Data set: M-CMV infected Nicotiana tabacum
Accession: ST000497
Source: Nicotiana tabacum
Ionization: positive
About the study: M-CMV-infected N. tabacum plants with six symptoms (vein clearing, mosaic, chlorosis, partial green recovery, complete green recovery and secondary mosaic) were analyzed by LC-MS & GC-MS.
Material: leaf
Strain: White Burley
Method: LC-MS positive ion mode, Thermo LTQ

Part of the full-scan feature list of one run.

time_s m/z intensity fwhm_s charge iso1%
1 154.8 5.5e5 2 - -
1 136.9 3.3e5 2 - -
1 164.8 1.6e5 2 - -
1 151.0 1.5e5 2 - -
32 120.2 1.5e5 3 - -
32 146.1 5.1e5 5 - -
32 180.2 2.0e5 5 - -
32 183.9 1.7e5 4 - -
32 139.9 7.3e4 5 - -
32 212.7 6.9e4 5 - -
32 234.7 6.3e5 5 1 24
32 248.8 1.6e5 5 - -
33 122.9 6.5e6 5 1 14
33 136.8 1.7e6 5 - -
33 184.6 4.7e5 5 - -
33 194.8 4.4e5 5 - -
33 133.0 2.5e5 5 - -
33 250.7 2.1e5 5 - -
33 107.0 1.3e5 5 - -
33 156.1 8.4e4 6 - -
33 142.9 7.7e4 5 - -
33 248.0 7.0e4 5 - -
33 216.9 6.7e4 5 - -
33 138.8 3.0e6 5 - -
33 218.8 9.1e5 5 - -
33 164.8 8.0e5 5 - -
33 220.9 3.5e5 5 1 22
33 119.0 3.3e5 5 - -
33 234.0 2.2e5 5 - -
33 248.9 1.6e5 5 - -
33 262.7 1.3e5 4 - -
33 147.1 1.3e5 5 - -
33 183.1 6.7e4 4 - -
34 166.7 3.4e6 5 1 3
34 150.8 3.1e6 5 1 20
34 138.1 7.6e5 5 - -
34 232.8 3.0e5 5 - -
34 219.9 2.8e5 5 - -
34 178.9 2.5e5 5 - -
34 250.0 1.7e5 5 - -
